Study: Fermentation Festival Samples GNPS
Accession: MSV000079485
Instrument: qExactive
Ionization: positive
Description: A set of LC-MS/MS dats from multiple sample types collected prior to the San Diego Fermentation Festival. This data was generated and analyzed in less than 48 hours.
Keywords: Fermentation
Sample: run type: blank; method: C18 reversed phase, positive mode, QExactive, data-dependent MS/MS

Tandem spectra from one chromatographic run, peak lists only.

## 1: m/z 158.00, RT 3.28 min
Peak m/z	rel. int. (%)
125.0026	100
106.9922	70
102.0919	10
158.0032	4
130.0080	1

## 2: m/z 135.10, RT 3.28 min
Peak m/z	rel. int. (%)
107.0859	100
107.0496	17
105.0703	10
109.0654	3

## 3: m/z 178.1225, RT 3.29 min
Peak m/z	rel. int. (%)
178.1225	100
119.0494	27
172.9524	16
154.9412	6
154.9692	3
136.9314	2

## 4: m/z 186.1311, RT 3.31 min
Peak m/z	rel. int. (%)
163.1148	100
145.1042	22
107.0526	6
127.0943	5

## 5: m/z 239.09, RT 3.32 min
Peak m/z	rel. int. (%)
239.0885	100
192.9481	23
215.9636	21
200.9177	10
105.0341	7
218.9289	6
123.0808	6

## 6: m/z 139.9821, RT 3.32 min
Peak m/z	rel. int. (%)
116.9663	100
139.9820	77

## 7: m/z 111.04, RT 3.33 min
Peak m/z	rel. int. (%)
109.0110	100

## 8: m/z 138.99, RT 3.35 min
Peak m/z	rel. int. (%)
115.9702	100
121.0286	23
121.1010	7
113.9637	6
114.9711	2
111.0810	2
121.0649	1
136.0179	1

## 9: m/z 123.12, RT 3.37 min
Peak m/z	rel. int. (%)
123.1169	100
117.9662	70
100.0247	49
116.9664	12
105.0340	10
118.0342	5

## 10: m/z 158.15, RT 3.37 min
Peak m/z	rel. int. (%)
125.0026	100
106.9923	79
158.1538	57
102.0915	15
139.9821	6
111.9689	1

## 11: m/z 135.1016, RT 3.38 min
Peak m/z	rel. int. (%)
107.0858	100
107.0495	11
109.0650	4
105.0700	3

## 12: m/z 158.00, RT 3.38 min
Peak m/z	rel. int. (%)
125.0026	100
106.9922	74
102.0917	13
158.0028	4
111.9686	2
116.9666	1

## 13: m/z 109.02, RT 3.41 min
Peak m/z	rel. int. (%)
102.8667	100

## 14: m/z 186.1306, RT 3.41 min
Peak m/z	rel. int. (%)
163.1147	100
145.1041	32
130.1228	5
116.9422	5
163.0034	4
133.1011	4
116.1077	4

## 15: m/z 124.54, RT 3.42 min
Peak m/z	rel. int. (%)
118.9636	100

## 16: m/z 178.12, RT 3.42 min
Peak m/z	rel. int. (%)
178.1222	100
119.0493	35
172.9525	15
154.9690	8
154.9411	8
150.0271	3
136.9310	2
162.8619	1

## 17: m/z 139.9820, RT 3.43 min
Peak m/z	rel. int. (%)
116.9663	100
139.9820	82

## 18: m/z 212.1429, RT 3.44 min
Peak m/z	rel. int. (%)
212.1438	100
120.0807	36
181.1008	27

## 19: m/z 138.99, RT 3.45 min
Peak m/z	rel. int. (%)
115.9702	100
121.0285	23
121.1012	10
113.9638	6
116.9725	2
111.0805	2

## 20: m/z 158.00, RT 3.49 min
Peak m/z	rel. int. (%)
125.0025	100
106.9922	75
102.0916	12
158.0025	4
140.1152	1
130.0081	1
133.9313	1

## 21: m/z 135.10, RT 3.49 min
Peak m/z	rel. int. (%)
107.0857	100
107.0493	17
105.0702	12
109.0648	5

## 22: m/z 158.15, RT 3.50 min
Peak m/z	rel. int. (%)
125.0025	100
106.9922	72
158.1537	65
102.0915	14
139.9819	2
116.9668	1

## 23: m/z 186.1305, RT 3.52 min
Peak m/z	rel. int. (%)
163.1147	100
145.1040	26
127.0939	6
107.0527	5
181.1259	5
144.9906	5
107.0864	4

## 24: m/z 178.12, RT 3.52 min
Peak m/z	rel. int. (%)
178.1223	100
119.0493	29
172.9527	13
154.9690	8
154.9416	5
150.0262	2
166.0584	1

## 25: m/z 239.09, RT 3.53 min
Peak m/z	rel. int. (%)
239.0887	100
192.9482	20
200.9181	13
215.9643	7
163.0751	7
218.9297	4

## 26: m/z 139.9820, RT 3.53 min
Peak m/z	rel. int. (%)
116.9663	100
139.9820	78
111.9683	2

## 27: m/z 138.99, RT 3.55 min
Peak m/z	rel. int. (%)
115.9701	100
121.0284	27
121.1013	9
116.9720	5
113.9641	3
114.9711	2
116.0019	1
116.1434	1

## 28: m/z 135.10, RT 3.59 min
Peak m/z	rel. int. (%)
107.0858	100
107.0494	15
105.0702	6
109.0654	3

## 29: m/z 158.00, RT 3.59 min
Peak m/z	rel. int. (%)
125.0026	100
106.9922	78
102.0915	18
158.0030	5
111.9686	2
139.9810	1
143.8180	1

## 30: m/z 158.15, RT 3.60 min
Peak m/z	rel. int. (%)
125.0026	100
158.1537	80
106.9922	77
102.0917	21
139.9816	3
111.9687	2
126.0442	2
